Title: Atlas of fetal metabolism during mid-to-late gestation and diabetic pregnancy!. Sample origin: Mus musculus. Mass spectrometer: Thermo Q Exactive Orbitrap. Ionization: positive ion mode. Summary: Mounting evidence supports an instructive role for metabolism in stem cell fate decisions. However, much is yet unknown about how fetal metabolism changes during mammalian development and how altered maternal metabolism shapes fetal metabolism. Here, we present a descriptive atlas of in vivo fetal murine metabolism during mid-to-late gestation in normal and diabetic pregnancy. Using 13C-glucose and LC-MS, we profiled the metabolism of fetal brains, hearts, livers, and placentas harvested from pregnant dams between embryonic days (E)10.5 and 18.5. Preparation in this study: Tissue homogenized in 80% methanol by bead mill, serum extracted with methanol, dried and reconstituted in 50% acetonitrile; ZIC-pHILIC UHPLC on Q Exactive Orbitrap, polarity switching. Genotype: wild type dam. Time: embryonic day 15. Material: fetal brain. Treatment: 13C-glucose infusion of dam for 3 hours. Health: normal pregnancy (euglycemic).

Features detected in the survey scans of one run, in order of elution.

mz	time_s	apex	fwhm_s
416.7402	1133	1.3e4	31
250.0923	1133	1.3e4	62
178.8986	1133	1.2e4	14
178.9365	1133	1.2e4	21
882.5724	1133	1.1e4	38
372.7503	1133	1.1e4	31
318.7824	1133	1.0e4	14
960.5473	1133	1.0e4	28
922.5921	1133	1.0e4	31
249.9473	1133	1.0e4	31
633.7149	1133	9.7e3	41
726.6813	1133	9.7e3	31
611.7012	1133	9.6e3	38
160.9102	1133	9.3e3	17
733.6699	1133	8.9e3	42
436.7236	1133	8.6e3	49
342.8269	1133	8.3e3	17
634.7139	1133	8.2e3	31
826.6358	1133	8.1e3	31
351.1301	1133	7.9e3	93
764.6350	1133	7.4e3	35
173.1360	1133	7.4e3	589
288.0057	1137	1.1e5	55
277.0938	1137	7.7e4	79
476.7424	1137	7.6e4	35
638.6982	1137	6.6e4	55
198.9222	1137	5.9e4	59
172.9189	1137	3.8e4	72
440.7846	1137	3.8e4	28
760.6362	1137	3.0e4	41
160.8458	1137	2.0e4	34
94.9272	1137	1.8e4	17
216.9086	1137	1.7e4	72
94.9324	1137	1.6e4	28
740.6524	1137	1.6e4	31
176.8813	1137	1.6e4	28
176.8851	1137	1.4e4	21
280.8267	1137	1.4e4	25
838.6097	1137	1.4e4	49
692.6791	1137	1.3e4	42
798.5912	1137	1.3e4	42
683.6928	1137	1.2e4	35
876.5647	1137	1.2e4	31
350.0057	1137	1.2e4	38
260.8979	1137	1.1e4	69
582.7060	1137	1.1e4	41
719.6425	1137	1.1e4	21
784.6473	1137	1.0e4	28
240.8856	1137	1.0e4	31
710.6576	1137	9.9e3	28
610.7017	1137	9.2e3	42
159.9582	1137	9.0e3	35
664.6777	1137	8.5e3	42
302.8084	1137	8.4e3	21
962.5439	1137	8.2e3	24
652.6918	1137	7.8e3	41
794.6382	1137	7.7e3	28
811.6114	1137	7.5e3	14
514.6978	1137	6.8e3	24
795.6382	1137	6.7e3	25
176.8487	1140	5.5e4	24
94.9542	1140	4.0e4	31
176.8106	1140	3.5e4	24
94.9195	1140	3.4e4	25
137.9799	1140	3.0e4	93
176.9352	1140	2.8e4	31
94.9265	1140	2.2e4	31
153.9573	1140	2.0e4	93
860.5926	1140	1.9e4	38
844.6183	1140	1.8e4	38
691.6796	1140	1.4e4	24
578.6959	1140	1.4e4	42
700.6655	1140	1.3e4	24
824.6354	1140	1.2e4	49
699.6663	1140	1.2e4	17
250.0365	1140	1.2e4	52
250.0062	1140	1.1e4	38
711.6564	1140	1.1e4	28
946.5724	1140	1.0e4	35
842.6122	1140	1.0e4	17
112.9312	1140	9.8e3	87
840.6087	1140	9.6e3	45
176.9065	1140	9.4e3	21
143.9263	1140	9.4e3	17
649.6881	1140	8.4e3	35
792.6348	1140	8.0e3	31
864.5904	1140	7.7e3	24
668.6657	1140	7.6e3	21
834.6254	1140	7.5e3	35
600.7099	1140	6.5e3	38
157.9791	1143	1.7e4	76
250.1549	1143	1.2e4	66
778.6076	1143	9.6e3	45
791.6356	1143	9.5e3	21
569.7096	1143	8.5e3	35
250.0397	1143	7.8e3	28
680.6528	1154	6.7e3	18
201.1590	1158	4.6e3	41
568.7101	1161	6.9e3	45
212.1268	1168	4.0e4	31
129.0657	1168	5.3e3	208
212.0112	1171	5.6e4	38
336.8092	1171	1.8e4	63
418.7542	1171	1.1e4	34
249.9435	1171	9.9e3	52
250.0090	1171	9.2e3	34
118.0523	1171	8.5e3	139
280.8433	1171	5.4e3	28
500.6998	1171	4.5e3	17
118.0902	1171	4.5e3	17
135.0802	1171	4.3e3	143
254.8641	1175	2.5e4	69
372.7767	1175	1.1e4	42
332.7875	1175	1.0e4	41
454.7228	1175	8.5e3	31
387.9617	1175	6.3e3	59
402.7807	1175	5.7e3	38
374.7742	1175	5.5e3	14
298.8536	1175	5.0e3	21
185.1167	1175	5.0e3	122
200.1639	1175	4.9e3	184
252.8403	1175	4.6e3	24
376.8007	1175	4.5e3	28
184.1329	1175	4.4e3	73
153.0906	1175	4.2e3	94
234.8646	1178	1.9e4	41
290.8310	1178	1.4e4	38
332.8407	1178	1.2e4	34
536.6668	1178	7.7e3	28
250.8063	1178	6.0e3	14
228.8846	1178	5.9e3	21
112.0506	1178	4.6e3	198
250.8425	1182	2.4e4	41
320.8356	1182	1.1e4	73
212.8512	1182	1.1e4	66
250.8959	1182	1.1e4	34
438.7488	1182	9.5e3	34
236.8627	1182	9.1e3	34
520.6923	1182	7.1e3	31
196.1173	1182	6.1e3	208
414.7870	1182	5.4e3	24
212.9112	1182	5.3e3	21
183.1012	1182	5.0e3	52
440.7457	1182	4.6e3	14
300.2008	1182	4.4e3	31
274.8574	1185	1.5e4	34
212.1350	1185	1.1e4	48
174.8954	1185	1.1e4	79
356.8024	1185	1.1e4	41
154.9175	1185	7.1e3	73
212.1170	1185	6.9e3	24
358.8003	1185	4.9e3	28
218.8909	1189	2.5e4	28
152.9197	1189	2.4e4	83
238.8903	1189	1.8e4	83
316.8143	1189	1.3e4	38
410.8181	1189	9.9e3	27
316.8671	1189	7.6e3	24
422.7742	1189	6.7e3	24
294.8849	1189	6.6e3	27
282.8799	1189	5.6e3	21
276.8553	1189	5.5e3	14
235.9023	1189	5.3e3	27
398.8130	1189	4.5e3	14
180.1014	1189	3.8e3	31
234.8693	1192	2.4e4	24
196.8777	1192	1.3e4	28
394.8447	1192	1.3e4	24
300.8403	1192	1.2e4	28
244.8827	1192	1.1e4	24
328.8731	1192	1.0e4	20
372.8622	1192	1.0e4	24
220.8891	1192	9.1e3	28
428.8208	1192	8.9e3	24
200.9348	1192	8.1e3	52
212.9403	1192	7.9e3	45
278.9115	1192	6.2e3	38
371.9880	1192	5.7e3	17
516.8414	1192	5.2e3	14
492.7653	1192	4.3e3	14
266.8648	1195	2.4e4	28
258.8835	1195	1.5e4	24
212.1381	1195	1.5e4	21
234.9220	1195	1.3e4	28
211.9567	1195	1.3e4	45
235.9562	1195	1.1e4	45
222.9166	1195	9.1e3	31
228.0061	1195	6.7e3	31
406.8500	1195	6.0e3	14
350.8469	1195	6.0e3	17
244.9245	1195	5.9e3	35
322.9016	1195	5.1e3	24
306.8575	1195	5.1e3	17
184.9196	1199	5.4e4	35
212.0585	1199	4.9e4	59
142.0262	1199	2.7e4	62
289.9330	1199	1.9e4	42
146.9252	1199	1.7e4	38
272.0320	1199	1.7e4	35
312.8990	1199	1.3e4	31
356.8885	1199	1.3e4	38
219.9288	1199	1.2e4	38
158.9216	1199	1.0e4	45
290.9170	1199	9.1e3	42
454.8116	1199	7.5e3	24
218.0416	1199	6.0e3	35
356.0141	1199	5.0e3	17
313.9328	1199	4.4e3	35
290.9089	1199	4.4e3	17
209.0683	1202	7.8e4	80
202.9174	1202	2.8e4	31
178.9025	1202	2.3e4	38
136.9459	1202	2.3e4	35
367.9100	1202	1.1e4	42
180.9037	1202	1.1e4	31
312.8905	1202	6.8e3	38
308.8811	1202	6.1e3	42
204.9150	1202	5.7e3	24
266.9063	1202	5.2e3	17
228.9093	1202	4.9e3	24
187.1073	1202	4.2e3	28
384.2194	1202	4.1e3	42
334.8728	1202	4.1e3	28
218.8951	1206	2.6e4	35
250.8908	1206	1.4e4	28
390.8759	1206	1.2e4	42
242.9096	1206	1.2e4	35
434.8664	1206	1.2e4	35
284.8664	1206	1.0e4	32
134.0808	1206	4.7e3	42
394.8731	1206	4.5e3	17
186.9178	1206	4.0e3	17
125.0193	1206	3.7e3	24
212.0523	1209	1.6e4	42
438.8377	1209	9.5e3	108
378.8726	1209	9.2e3	164
177.1481	1209	5.0e3	194
186.0449	1209	4.8e3	171
212.1146	1213	1.4e4	14
205.1178	1213	4.2e3	77
286.2004	1213	4.1e3	53
172.1691	1213	3.8e3	18
200.2006	1213	3.6e3	38
306.9274	1216	5.4e3	153
296.9169	1216	5.0e3	136
189.1481	1216	4.5e3	56
167.1467	1216	3.7e3	59
168.9456	1220	4.0e4	177
206.9432	1220	7.9e3	160
144.0426	1220	7.5e3	208
224.1278	1220	6.3e3	212
174.0757	1220	4.0e3	35
212.1291	1224	5.8e4	35
406.8861	1224	8.1e3	156
118.1004	1224	6.8e3	80
321.9117	1224	6.2e3	174
104.0823	1224	4.3e3	14
118.0819	1224	3.8e3	46
212.0725	1227	1.3e4	66
422.8626	1227	9.1e3	173
215.0758	1227	5.1e3	84
274.9353	1227	4.8e3	59
113.0598	1227	4.3e3	94
212.1756	1230	6.5e4	63
142.9478	1230	2.1e4	177
234.9172	1230	9.6e3	129
375.9011	1230	4.2e3	28
112.0757	1234	4.3e3	80
200.9502	1234	3.6e3	39
384.9040	1238	7.2e3	156
278.9270	1238	5.2e3	143
220.9245	1238	5.2e3	156
99.0555	1238	4.8e3	49
250.9325	1238	4.3e3	42
161.9984	1238	3.8e3	25
212.0121	1241	6.9e4	80
257.1516	1241	2.5e4	143
218.9479	1241	1.8e4	164
162.0701	1241	1.5e4	215
184.9609	1241	7.9e3	160
171.0531	1241	5.1e3	94
316.9900	1241	5.1e3	135
161.0497	1241	4.6e3	49
340.0400	1241	4.5e3	87
239.1482	1241	4.5e3	80
308.0900	1241	4.2e3	115
298.9208	1241	3.8e3	42
212.1789	1245	4.4e4	25
362.8965	1245	9.3e3	160
165.0701	1245	5.6e3	170
536.8614	1245	5.5e3	53
253.1466	1245	4.3e3	150
102.0131	1248	8.3e3	215
538.8377	1248	6.6e3	143
190.1435	1248	5.1e3	194
468.2420	1248	5.0e3	181
462.8815	1248	4.6e3	45
206.1019	1248	4.6e3	94
220.1770	1248	4.4e3	80
239.9314	1248	3.7e3	62
96.0238	1248	3.5e3	24
299.3045	1252	4.4e3	66
174.1485	1252	3.9e3	73
471.8816	1252	3.8e3	28
296.9250	1255	2.4e4	167
120.0235	1255	1.6e4	215
164.9296	1255	1.2e4	170
212.1185	1255	1.1e4	35
292.9071	1255	5.9e3	108
360.9010	1255	5.9e3	143
447.3450	1255	5.4e3	132
445.1633	1255	5.4e3	136
104.0427	1255	4.5e3	46
462.1443	1255	4.3e3	39
331.9432	1255	4.1e3	32
140.9711	1259	2.3e4	167
216.0474	1259	1.3e4	173
113.0710	1259	4.5e3	167
421.3204	1259	4.1e3	73
312.9990	1259	3.8e3	42
374.9020	1262	2.8e4	176
228.9501	1262	8.5e3	163
155.9898	1262	6.8e3	167
275.9772	1262	5.7e3	149
84.0448	1262	5.3e3	205
201.1591	1262	4.0e3	67
212.1750	1266	6.4e4	24
297.9591	1266	3.1e4	180
340.9145	1266	1.8e4	163
106.9716	1266	6.3e3	153
180.9636	1266	5.0e3	149
419.8910	1266	4.8e3	132
204.1592	1266	4.3e3	28
169.0855	1266	3.9e3	70
203.9553	1269	2.6e4	167
196.9664	1269	1.2e4	164
359.9207	1269	9.0e3	160
256.9826	1269	7.4e3	167
223.0499	1269	6.4e3	184
379.8982	1269	4.2e3	91
432.8859	1273	4.3e3	53
145.0185	1276	2.4e4	388
257.9665	1276	6.4e3	156
220.1770	1276	4.6e3	28
375.9010	1276	4.1e3	21
222.9457	1280	8.4e3	160
154.0859	1280	4.2e3	72
200.9503	1280	4.0e3	66
174.1485	1280	3.7e3	24
212.1254	1283	4.8e4	35
294.0242	1283	8.5e3	156
180.0024	1283	8.0e3	157
260.9967	1283	7.2e3	149
458.8840	1283	5.7e3	146
223.9793	1283	5.6e3	143
134.0808	1283	4.4e3	91
169.0466	1283	3.5e3	14
212.1280	1286	6.7e4	52
104.0821	1286	4.5e3	42
423.1813	1286	4.3e3	112
273.9591	1290	6.6e4	167
212.0643	1290	3.4e4	28
195.9824	1290	3.4e4	167
118.1001	1290	6.5e3	114
104.0426	1290	4.6e3	35
219.9822	1293	3.2e4	170
277.9566	1293	1.3e4	173
437.8970	1293	7.4e3	149
218.9836	1293	5.8e3	149
223.9536	1293	5.4e3	153
124.0037	1293	5.3e3	153
206.1020	1293	4.5e3	90
201.9723	1293	3.8e3	45
312.9991	1293	3.8e3	17
212.0584	1297	4.7e4	42
203.0059	1297	7.6e3	156
282.9242	1297	6.1e3	146
250.9325	1297	4.5e3	69
299.9554	1297	4.4e3	114
262.1235	1300	3.5e3	63
298.9209	1304	4.6e3	42
153.0906	1304	4.5e3	56
198.0005	1307	3.5e4	170
185.1167	1307	4.9e3	35
198.0162	1307	4.5e3	48
352.9199	1307	3.9e3	73
163.0290	1311	2.4e4	219
198.9612	1311	5.7e3	156
188.0914	1311	5.5e3	187
355.9452	1311	4.2e3	25
174.0005	1314	2.8e4	167
300.9221	1314	1.4e4	160
337.9393	1314	7.8e3	153
262.9372	1314	7.6e3	156
274.9585	1314	7.2e3	156
203.9931	1314	6.3e3	149
280.9828	1314	5.7e3	156
167.1467	1314	4.2e3	97
418.8917	1318	2.3e4	176
269.0036	1318	1.7e4	170
